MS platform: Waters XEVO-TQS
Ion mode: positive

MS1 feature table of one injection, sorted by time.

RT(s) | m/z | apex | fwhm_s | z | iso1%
16 | 584.917 | 8.2e6 | 28 | - | -
19 | 488.261 | 7.8e6 | 19 | - | -
22 | 446.525 | 7.4e6 | 32 | - | -
22 | 665.696 | 7.0e6 | 66 | - | -
25 | 325.921 | 8.8e6 | 19 | - | -
25 | 584.725 | 8.6e6 | 35 | - | -
25 | 518.026 | 7.4e6 | 28 | - | -
28 | 496.390 | 9.3e6 | 60 | - | -
28 | 540.110 | 8.7e6 | 16 | - | -
28 | 606.488 | 8.7e6 | 19 | - | -
28 | 240.586 | 7.6e6 | 22 | - | -
32 | 711.334 | 8.7e6 | 28 | - | -
32 | 534.605 | 8.1e6 | 60 | - | -
32 | 518.474 | 7.8e6 | 28 | - | -
32 | 539.918 | 7.7e6 | 16 | - | -
35 | 555.152 | 6.6e6 | 38 | - | -
38 | 628.955 | 7.7e6 | 22 | - | -
41 | 198.845 | 7.5e6 | 32 | - | -
44 | 163.825 | 9.5e6 | 16 | - | -
44 | 199.037 | 9.2e6 | 32 | - | -
44 | 194.684 | 8.2e6 | 13 | - | -
47 | 198.973 | 9.5e6 | 19 | - | -
47 | 199.165 | 8.8e6 | 13 | - | -
47 | 117.793 | 7.1e6 | 16 | - | -
54 | 752.618 | 8.7e6 | 16 | - | -
54 | 753.066 | 7.7e6 | 13 | - | -
54 | 753.194 | 7.0e6 | 13 | - | -
57 | 711.206 | 8.9e6 | 76 | - | -
60 | 570.259 | 9.5e6 | 44 | - | -
60 | 570.131 | 9.4e6 | 32 | - | -
66 | 496.454 | 8.5e6 | 35 | - | -
73 | 555.024 | 7.7e6 | 63 | - | -
73 | 622.682 | 7.1e6 | 38 | - | -
76 | 518.410 | 9.5e6 | 28 | - | -
76 | 540.814 | 7.9e6 | 38 | - | -
76 | 583.957 | 7.4e6 | 32 | - | -
79 | 518.218 | 9.1e6 | 41 | - | -
79 | 430.393 | 8.0e6 | 38 | - | -
79 | 584.917 | 7.2e6 | 25 | - | -
82 | 562.513 | 9.2e6 | 41 | - | -
82 | 473.922 | 8.9e6 | 35 | - | -
82 | 387.824 | 7.0e6 | 19 | - | -
85 | 606.168 | 7.2e6 | 44 | - | -
85 | 606.552 | 7.2e6 | 22 | - | -
92 | 540.622 | 9.2e6 | 101 | - | -
92 | 752.298 | 8.7e6 | 44 | - | -
92 | 488.197 | 7.4e6 | 16 | - | -
95 | 584.725 | 9.0e6 | 51 | - | -
95 | 539.982 | 8.7e6 | 38 | - | -
95 | 628.443 | 8.3e6 | 32 | - | -
95 | 628.379 | 8.1e6 | 82 | - | -
95 | 540.878 | 8.0e6 | 47 | - | -
95 | 430.137 | 7.4e6 | 38 | - | -
98 | 584.021 | 9.6e6 | 54 | - | -
98 | 430.265 | 9.0e6 | 51 | - | -
98 | 562.193 | 8.5e6 | 73 | - | -
98 | 606.360 | 8.5e6 | 79 | - | -
98 | 621.658 | 8.2e6 | 32 | - | -
98 | 628.187 | 7.6e6 | 28 | - | -
98 | 686.883 | 6.8e6 | 28 | - | -
101 | 606.424 | 9.4e6 | 25 | - | -
101 | 496.326 | 9.0e6 | 73 | - | -
101 | 518.154 | 8.8e6 | 54 | - | -
101 | 488.005 | 7.6e6 | 35 | - | -
101 | 583.893 | 7.5e6 | 47 | - | -
104 | 628.251 | 9.5e6 | 35 | - | -
104 | 540.110 | 9.1e6 | 82 | - | -
104 | 540.750 | 7.4e6 | 44 | - | -
108 | 528.716 | 8.7e6 | 28 | - | -
108 | 628.763 | 8.2e6 | 35 | - | -
108 | 496.006 | 7.5e6 | 44 | - | -
108 | 408.053 | 7.4e6 | 25 | - | -
108 | 753.898 | 7.2e6 | 22 | - | -
108 | 628.571 | 7.2e6 | 32 | - | -
108 | 542.414 | 6.8e6 | 22 | - | -
108 | 585.109 | 6.5e6 | 16 | - | -
111 | 750.378 | 7.0e6 | 19 | - | -
111 | 752.362 | 7.0e6 | 16 | - | -
114 | 118.177 | 8.8e6 | 13 | - | -
114 | 599.319 | 7.8e6 | 35 | - | -
114 | 711.334 | 7.4e6 | 28 | - | -
114 | 666.656 | 6.8e6 | 51 | - | -
117 | 473.986 | 8.3e6 | 25 | - | -
117 | 118.241 | 8.2e6 | 16 | - | -
117 | 118.113 | 7.7e6 | 19 | - | -
117 | 555.088 | 7.3e6 | 19 | - | -
120 | 599.063 | 7.9e6 | 60 | - | -
120 | 599.255 | 7.3e6 | 22 | - | -
123 | 628.507 | 9.1e6 | 51 | - | -
123 | 460.543 | 8.2e6 | 22 | - | -
123 | 510.985 | 7.4e6 | 32 | - | -
127 | 562.129 | 8.3e6 | 44 | - | -
127 | 388.656 | 7.0e6 | 16 | - | -
130 | 207.232 | 8.7e6 | 13 | - | -
130 | 599.191 | 8.1e6 | 41 | - | -
130 | 562.065 | 6.8e6 | 22 | - | -
136 | 157.807 | 9.2e6 | 22 | - | -
136 | 584.789 | 9.2e6 | 85 | - | -
136 | 598.935 | 7.6e6 | 32 | - | -
136 | 334.884 | 7.1e6 | 32 | - | -
139 | 687.011 | 7.7e6 | 51 | - | -
139 | 554.960 | 7.7e6 | 28 | - | -
142 | 198.973 | 9.5e6 | 35 | - | -
142 | 158.191 | 9.3e6 | 16 | - | -
142 | 198.717 | 9.1e6 | 19 | - | -
142 | 199.165 | 9.1e6 | 28 | - | -
142 | 140.329 | 8.9e6 | 16 | - | -
142 | 199.293 | 6.7e6 | 16 | - | -
146 | 388.528 | 9.0e6 | 85 | - | -
149 | 358.121 | 9.6e6 | 28 | - | -
149 | 474.114 | 9.2e6 | 32 | - | -
149 | 446.525 | 9.1e6 | 47 | - | -
149 | 683.810 | 8.8e6 | 22 | - | -
149 | 711.270 | 8.7e6 | 281 | - | -
149 | 539.982 | 8.5e6 | 22 | - | -
149 | 564.242 | 8.4e6 | 32 | - | -
149 | 401.715 | 7.8e6 | 16 | - | -
152 | 430.201 | 9.5e6 | 41 | - | -
152 | 711.206 | 9.5e6 | 255 | - | -
152 | 683.938 | 9.4e6 | 28 | - | -
152 | 533.645 | 9.3e6 | 25 | - | -
152 | 608.280 | 9.3e6 | 25 | - | -
152 | 513.737 | 9.1e6 | 28 | - | -
152 | 711.078 | 8.9e6 | 325 | - | -
152 | 358.249 | 8.8e6 | 35 | - | -
152 | 166.194 | 8.6e6 | 44 | - | -
152 | 517.834 | 8.6e6 | 19 | - | -
152 | 753.770 | 8.5e6 | 22 | - | -
152 | 430.457 | 8.5e6 | 44 | - | -
152 | 239.754 | 8.4e6 | 19 | - | -
152 | 474.050 | 8.3e6 | 63 | - | -
152 | 528.268 | 8.2e6 | 38 | - | -
152 | 460.480 | 8.2e6 | 25 | - | -
152 | 474.562 | 7.9e6 | 60 | - | -
152 | 459.967 | 7.7e6 | 41 | - | -
152 | 429.945 | 7.5e6 | 32 | - | -
155 | 540.558 | 9.2e6 | 108 | - | -
155 | 606.232 | 9.1e6 | 73 | - | -
155 | 430.393 | 9.1e6 | 60 | - | -
155 | 562.449 | 9.0e6 | 28 | - | -
155 | 518.410 | 8.9e6 | 25 | - | -
155 | 445.757 | 8.9e6 | 54 | - | -
155 | 608.344 | 8.7e6 | 47 | - | -
155 | 562.513 | 8.3e6 | 41 | - | -
155 | 798.575 | 8.2e6 | 35 | - | -
155 | 496.262 | 8.1e6 | 85 | - | -
155 | 606.488 | 7.7e6 | 25 | - | -
155 | 460.095 | 7.3e6 | 35 | - | -
158 | 606.424 | 8.7e6 | 13 | - | -
168 | 752.426 | 5.9e6 | 19 | - | -
171 | 402.611 | 7.4e6 | 32 | - | -
171 | 528.140 | 6.3e6 | 28 | - | -
171 | 555.216 | 6.0e6 | 19 | - | -
171 | 473.986 | 5.8e6 | 19 | - | -
174 | 599.127 | 7.8e6 | 28 | - | -
174 | 598.935 | 7.0e6 | 32 | - | -
174 | 198.973 | 6.8e6 | 25 | - | -
174 | 528.460 | 6.6e6 | 57 | - | -
177 | 511.049 | 8.7e6 | 22 | - | -
177 | 139.561 | 7.9e6 | 41 | - | -
177 | 598.871 | 7.9e6 | 22 | - | -
177 | 599.063 | 7.0e6 | 16 | - | -
177 | 686.947 | 7.0e6 | 25 | - | -
180 | 555.152 | 9.0e6 | 32 | - | -
180 | 198.909 | 8.8e6 | 28 | - | -
180 | 199.037 | 8.7e6 | 32 | - | -
180 | 140.265 | 8.7e6 | 57 | - | -
180 | 554.832 | 7.7e6 | 16 | - | -
180 | 599.255 | 7.5e6 | 32 | - | -
180 | 687.139 | 7.5e6 | 19 | - | -
180 | 555.088 | 7.2e6 | 22 | - | -
180 | 599.191 | 6.9e6 | 32 | - | -
180 | 643.165 | 6.4e6 | 32 | - | -
184 | 199.101 | 7.6e6 | 28 | - | -
184 | 510.985 | 7.4e6 | 22 | - | -
190 | 528.332 | 6.4e6 | 47 | - | -
190 | 627.931 | 5.9e6 | 19 | - | -
193 | 518.410 | 8.5e6 | 73 | - | -
193 | 562.449 | 7.4e6 | 22 | - | -
193 | 540.622 | 6.9e6 | 28 | - | -
193 | 562.065 | 6.9e6 | 32 | - | -
193 | 584.597 | 6.9e6 | 66 | - | -
193 | 608.408 | 5.9e6 | 32 | - | -
196 | 540.110 | 8.0e6 | 63 | - | -
196 | 623.259 | 7.9e6 | 51 | - | -
199 | 161.905 | 6.4e6 | 13 | - | -
203 | 388.592 | 7.1e6 | 41 | - | -
203 | 520.138 | 5.8e6 | 38 | - | -
206 | 496.390 | 7.1e6 | 25 | - | -
206 | 490.629 | 6.7e6 | 25 | - | -
206 | 606.232 | 6.5e6 | 25 | - | -
209 | 750.378 | 8.4e6 | 249 | - | -
209 | 334.820 | 5.9e6 | 25 | - | -
212 | 752.298 | 8.9e6 | 127 | - | -
212 | 117.665 | 7.9e6 | 114 | - | -
212 | 584.021 | 7.5e6 | 41 | - | -
212 | 539.982 | 7.3e6 | 28 | - | -
212 | 608.216 | 6.7e6 | 25 | - | -
212 | 628.379 | 6.6e6 | 25 | - | -
215 | 446.525 | 7.9e6 | 258 | - | -
